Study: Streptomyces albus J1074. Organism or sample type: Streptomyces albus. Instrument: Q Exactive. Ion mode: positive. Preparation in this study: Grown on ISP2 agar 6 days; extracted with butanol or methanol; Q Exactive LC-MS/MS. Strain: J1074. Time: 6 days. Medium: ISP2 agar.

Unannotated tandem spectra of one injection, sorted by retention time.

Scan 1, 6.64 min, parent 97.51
ProductMz,Relative intensity
86.0069,100
88.9528,15
90.9483,5

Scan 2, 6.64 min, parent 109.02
ProductMz,Relative intensity
81.0705,10
86.0069,100
95.0120,5

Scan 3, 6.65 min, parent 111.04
ProductMz,Relative intensity
87.0045,5
88.0047,100
97.0099,31

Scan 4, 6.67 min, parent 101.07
ProductMz,Relative intensity
83.0497,84
84.0893,5
89.0024,100
90.0012,39
98.0075,27
99.0064,16
101.0713,77

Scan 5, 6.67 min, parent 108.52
ProductMz,Relative intensity
81.0704,13
85.0073,19
86.0069,100
95.0121,8

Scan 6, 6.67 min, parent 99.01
ProductMz,Relative intensity
81.0705,28
87.0045,100
88.0047,74
90.9483,13
96.0098,5
97.0100,25

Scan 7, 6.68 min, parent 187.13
ProductMz,Relative intensity
83.0862,21
84.9602,14
88.0221,100
116.9518,37
117.9597,19
118.9675,18
119.9755,14
134.9624,10
163.9646,6
187.1263,76

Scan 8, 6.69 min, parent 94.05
ProductMz,Relative intensity
80.0349,29
82.0143,100
82.5377,12

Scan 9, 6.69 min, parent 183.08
ProductMz,Relative intensity
90.9481,8
97.9690,5
105.0338,66
113.9639,100
131.9742,18
141.9586,35
155.9746,9
159.9691,19
177.9565,6
183.0804,16

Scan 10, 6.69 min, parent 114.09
ProductMz,Relative intensity
90.9482,64
91.0013,9
96.0810,5
108.9587,5
114.0916,100

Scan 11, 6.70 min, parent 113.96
ProductMz,Relative intensity
81.9963,6
90.9482,100
91.0015,16
96.0813,10
108.9587,6
113.9639,73

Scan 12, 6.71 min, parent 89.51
ProductMz,Relative intensity
87.0045,100

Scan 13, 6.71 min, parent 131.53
ProductMz,Relative intensity
86.0968,4
88.0047,100
90.9037,19
97.0099,32
113.9639,6
115.9642,24
116.9720,4
121.9662,16

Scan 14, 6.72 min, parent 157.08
ProductMz,Relative intensity
93.0704,9
97.1014,4
115.9644,100
133.9745,12
157.0837,89

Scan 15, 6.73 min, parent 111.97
ProductMz,Relative intensity
88.0048,8
89.0024,100
98.0076,32

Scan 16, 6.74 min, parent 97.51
ProductMz,Relative intensity
86.0069,100
88.9528,15

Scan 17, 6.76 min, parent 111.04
ProductMz,Relative intensity
88.0047,100
97.0099,40

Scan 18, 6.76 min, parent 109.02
ProductMz,Relative intensity
81.0703,9
86.0069,100
95.0120,6

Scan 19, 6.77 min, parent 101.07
ProductMz,Relative intensity
83.0497,67
84.0897,7
89.0025,100
90.0012,23
98.0077,34
99.0064,5
101.0714,81

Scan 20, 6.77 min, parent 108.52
ProductMz,Relative intensity
81.0704,13
85.0073,18
86.0069,100

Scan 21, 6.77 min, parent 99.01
ProductMz,Relative intensity
81.0704,25
87.0045,100
88.0047,71
90.9482,13
96.0098,6
97.0099,37

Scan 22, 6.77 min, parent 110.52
ProductMz,Relative intensity
87.0045,100
88.0047,67
96.0097,5
97.0099,17

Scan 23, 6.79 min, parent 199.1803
ProductMz,Relative intensity
83.0861,8
85.0657,4
97.1015,5
100.0761,60
111.0810,4
111.1170,64
121.1012,4
169.0372,5
199.1803,100

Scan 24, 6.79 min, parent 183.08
ProductMz,Relative intensity
90.9480,7
97.9692,6
105.0338,73
113.9639,100
131.9742,20
141.9585,38
155.9747,12
159.9690,20
177.9563,5
183.0804,21

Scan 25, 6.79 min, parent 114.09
ProductMz,Relative intensity
90.9482,56
91.0012,9
96.0813,5
108.9585,4
114.0916,100

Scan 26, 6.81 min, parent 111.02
ProductMz,Relative intensity
87.0046,5
88.0047,100
97.0099,44

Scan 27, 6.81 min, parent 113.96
ProductMz,Relative intensity
90.9481,100
91.0012,18
96.0811,10
108.9584,7
113.9639,79

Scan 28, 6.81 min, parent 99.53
ProductMz,Relative intensity
81.0704,7
83.0860,5
88.0047,100
97.0099,29

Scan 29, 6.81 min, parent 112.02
ProductMz,Relative intensity
88.0048,5
89.0025,100
98.0077,32

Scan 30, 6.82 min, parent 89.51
ProductMz,Relative intensity
87.0046,100

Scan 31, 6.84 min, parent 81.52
ProductMz,Relative intensity
81.0175,77
81.0453,10
81.0705,100

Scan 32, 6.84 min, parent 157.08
ProductMz,Relative intensity
92.9484,5
115.9644,100
133.9744,14
139.1120,5
157.0838,91

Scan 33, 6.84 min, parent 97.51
ProductMz,Relative intensity
86.0070,100
88.9530,8
90.9484,7

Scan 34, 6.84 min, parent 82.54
ProductMz,Relative intensity
80.0352,100

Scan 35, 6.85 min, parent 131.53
ProductMz,Relative intensity
88.0047,100
90.9037,10
97.0100,26
113.9640,5
115.9643,24
121.9663,10

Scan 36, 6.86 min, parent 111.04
ProductMz,Relative intensity
88.0047,100
97.0099,41

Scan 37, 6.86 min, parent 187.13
ProductMz,Relative intensity
83.0861,14
88.0221,100
116.9520,46
117.9599,23
118.9676,28
119.9753,21
134.9623,10
145.9545,6
163.9648,12
187.1263,65

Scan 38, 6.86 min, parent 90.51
ProductMz,Relative intensity
84.9462,10
88.0047,100

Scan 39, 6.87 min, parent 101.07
ProductMz,Relative intensity
83.0496,80
84.0894,14
89.0024,100
90.0010,26
98.0076,57
99.0061,15
101.0713,81

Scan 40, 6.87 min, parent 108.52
ProductMz,Relative intensity
81.0703,18
85.0073,12
86.0068,100

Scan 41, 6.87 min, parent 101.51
ProductMz,Relative intensity
83.0497,68
88.0237,66
89.0022,7
90.0012,100
99.0066,39

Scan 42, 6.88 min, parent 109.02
ProductMz,Relative intensity
81.0705,13
86.0069,100
95.0122,6

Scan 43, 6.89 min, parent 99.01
ProductMz,Relative intensity
81.0705,26
87.0046,86
88.0047,100
90.9481,11
96.0097,6
97.0099,31

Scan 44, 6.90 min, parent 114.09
ProductMz,Relative intensity
90.9482,52
91.0011,8
96.0812,4
108.9584,3
114.0916,100

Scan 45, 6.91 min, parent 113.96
ProductMz,Relative intensity
81.9963,7
90.9482,100
91.0014,25
96.0810,15
100.0062,9
113.9639,60

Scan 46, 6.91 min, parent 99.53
ProductMz,Relative intensity
81.0705,7
83.0861,5
88.0047,100
97.0100,35

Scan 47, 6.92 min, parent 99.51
ProductMz,Relative intensity
81.0705,10
83.0862,4
88.0047,100
97.0099,42

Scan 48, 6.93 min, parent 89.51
ProductMz,Relative intensity
87.0045,100

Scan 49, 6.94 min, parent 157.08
ProductMz,Relative intensity
92.9486,5
115.9643,100
133.9750,17
157.0838,78

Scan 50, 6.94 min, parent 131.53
ProductMz,Relative intensity
88.0048,100
90.9037,9
97.0100,26
115.9643,24
116.9724,5
121.9663,11

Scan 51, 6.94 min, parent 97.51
ProductMz,Relative intensity
86.0069,100
88.9527,6
90.9477,5
95.0123,4

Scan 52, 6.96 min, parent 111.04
ProductMz,Relative intensity
88.0047,100
97.0099,36

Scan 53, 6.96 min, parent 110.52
ProductMz,Relative intensity
87.0046,91
88.0047,100
90.9482,4
96.0096,4
97.0099,26

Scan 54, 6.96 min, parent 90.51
ProductMz,Relative intensity
84.9461,9
88.0047,100

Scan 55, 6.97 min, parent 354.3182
ProductMz,Relative intensity
93.0370,49
95.0163,100
97.1016,15
107.0528,17
117.0732,83
131.0887,96
135.0836,23
145.1045,15
147.0835,30
313.2922,25

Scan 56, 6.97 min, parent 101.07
ProductMz,Relative intensity
83.0496,57
84.0893,5
89.0024,100
90.0011,30
98.0076,30
99.0064,10
101.0714,68

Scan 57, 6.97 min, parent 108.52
ProductMz,Relative intensity
81.0704,11
85.0074,19
86.0069,100
88.9527,4
95.0123,5

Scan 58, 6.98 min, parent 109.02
ProductMz,Relative intensity
81.0705,12
86.0069,100

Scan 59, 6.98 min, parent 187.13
ProductMz,Relative intensity
83.0861,20
84.9603,14
88.0220,100
116.9519,55
117.9596,35
118.9675,33
119.9755,28
134.9624,22
163.9647,18
187.1263,74

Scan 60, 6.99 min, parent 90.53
ProductMz,Relative intensity
84.9462,10
88.0047,100
